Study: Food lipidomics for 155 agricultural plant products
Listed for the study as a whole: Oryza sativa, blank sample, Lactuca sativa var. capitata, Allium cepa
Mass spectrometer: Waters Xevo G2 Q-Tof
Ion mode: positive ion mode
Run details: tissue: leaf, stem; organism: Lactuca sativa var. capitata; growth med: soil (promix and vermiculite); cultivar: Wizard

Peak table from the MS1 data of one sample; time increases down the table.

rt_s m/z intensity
356 779.536 4.2e2
356 813.633 3.4e2
358 861.660 1.4e3
358 860.704 8.7e2
358 715.512 7.5e2
358 611.479 6.8e2
358 792.560 6.4e2
358 407.284 5.4e2
358 171.150 3.9e2
360 391.285 1.4e3
360 516.511 1.2e3
360 1060.784 1.2e3
360 1029.778 9.9e2
360 823.666 7.7e2
360 907.525 5.7e2
360 424.796 5.6e2
360 892.526 5.4e2
360 576.496 3.8e2
360 597.459 3.8e2
360 858.609 3.6e2
360 167.033 3.5e2
362 765.628 1.4e3
362 854.654 1.2e3
362 409.380 1.2e3
362 147.932 8.1e2
362 448.839 8.0e2
362 508.477 7.9e2
362 691.511 7.6e2
362 996.769 6.7e2
362 524.501 5.9e2
362 788.607 5.0e2
364 593.276 1.6e3
364 571.443 1.1e3
364 1028.797 4.8e2
366 871.961 1.2e3
366 699.665 7.3e2
366 851.616 5.6e2
366 929.626 4.9e2
366 873.252 3.8e2
368 698.676 1.5e3
368 872.883 1.1e3
368 872.297 4.0e2
368 787.583 3.5e2
370 808.547 8.7e2
370 149.929 7.8e2
370 784.536 7.5e2
370 713.483 5.0e2
370 909.525 3.0e2
372 869.677 1.5e3
372 787.594 3.8e2
374 894.540 1.5e3
374 695.457 7.8e2
374 426.302 7.2e2
374 792.550 6.5e2
374 190.960 6.4e2
374 673.484 3.4e2
377 896.716 7.9e2
377 863.670 6.8e2
377 392.287 4.2e2
377 896.537 3.5e2
378 690.505 1.5e3
378 714.506 1.4e3
378 170.130 1.2e3
378 188.959 8.4e2
378 524.501 6.0e2
378 697.461 4.0e2
379 688.485 7.0e2
379 461.379 5.3e2
379 757.545 4.1e2
379 147.938 3.7e2
380 761.576 6.2e2
380 177.167 3.9e2
380 1036.761 3.9e2
381 830.653 1.5e3
381 887.735 6.0e2
381 886.551 3.4e2
381 829.630 3.4e2
381 839.656 3.2e2
382 648.605 1.4e3
382 1173.867 9.1e2
382 1172.855 6.9e2
382 780.034 6.5e2
383 892.533 1.1e3
383 895.540 9.6e2
383 783.567 8.7e2
383 581.460 5.5e2
383 781.558 5.1e2
383 798.617 5.0e2
383 757.560 4.7e2
383 521.489 4.0e2
383 907.505 3.6e2
384 782.575 1.4e3
384 784.560 1.3e3
384 1460.945 8.8e2
384 759.590 5.7e2
384 808.551 4.8e2
384 577.510 3.9e2
386 752.721 1.1e3
386 551.432 4.0e2
386 491.472 3.3e2
387 425.801 1.1e3
387 188.958 7.5e2
387 847.702 7.5e2
387 149.026 7.1e2
387 786.588 6.4e2
387 850.594 4.2e2
387 461.385 3.9e2
387 874.758 3.6e2
388 1052.827 1.5e3
388 147.935 5.9e2
388 750.619 4.8e2
388 715.522 3.9e2
388 848.716 3.7e2
389 846.715 1.5e3
389 690.489 6.0e2
389 646.596 5.0e2
389 338.343 3.5e2
391 749.603 1.0e3
391 893.557 1.0e3
391 1461.972 7.3e2
391 413.792 6.4e2
391 617.557 5.8e2
391 905.770 5.4e2
391 875.533 5.1e2
391 760.556 5.1e2
391 766.617 4.8e2
391 426.803 3.1e2
391 688.500 5.3e2
391 896.550 5.1e2
391 869.677 4.7e2
391 747.590 4.5e2
391 897.704 3.7e2
391 765.605 3.4e2
391 814.619 3.2e2
391 763.603 3.1e2
392 413.800 1.3e3
392 783.649 1.2e3
392 740.676 8.3e2
392 533.529 5.4e2
392 874.726 4.6e2
392 716.518 3.8e2
392 821.643 3.7e2
392 898.720 3.5e2
393 885.724 1.3e3
393 784.662 6.6e2
393 409.379 3.4e2
394 756.547 1.1e3
394 475.427 6.5e2
394 841.758 5.7e2
394 651.557 4.1e2
394 694.625 1.5e3
394 1077.832 1.0e3
394 1461.953 7.1e2
394 637.580 4.1e2
394 909.513 3.2e2
395 874.591 6.4e2
395 414.300 5.3e2
395 169.136 4.3e2
395 715.495 3.7e2
395 845.695 6.7e2
395 1024.790 6.4e2
395 426.308 3.1e2
396 873.719 1.4e3
396 760.584 9.6e2
396 1037.737 7.7e2
396 883.537 5.3e2
396 786.618 4.6e2
396 1465.001 4.2e2
396 566.459 3.9e2
397 784.534 6.0e2
397 594.565 5.8e2
397 783.570 5.4e2
397 1038.833 5.0e2
397 425.789 3.4e2
397 167.035 3.3e2
397 714.507 1.4e3
397 581.469 8.9e2
397 537.511 7.1e2
397 1038.808 5.9e2
397 1464.946 5.1e2
397 429.318 4.9e2
397 619.564 4.3e2
397 846.687 4.3e2
397 651.574 3.7e2
397 1074.827 3.2e2
398 893.533 1.3e3
398 1076.826 1.2e3
398 885.708 1.2e3
398 149.021 6.1e2
398 868.678 5.2e2
398 857.699 4.6e2
398 544.545 1.4e3
398 782.565 1.4e3
398 697.702 1.1e3
398 545.549 8.6e2
398 865.694 7.4e2
398 170.134 6.3e2
398 863.751 3.9e2
398 883.524 3.1e2
399 712.487 1.1e3
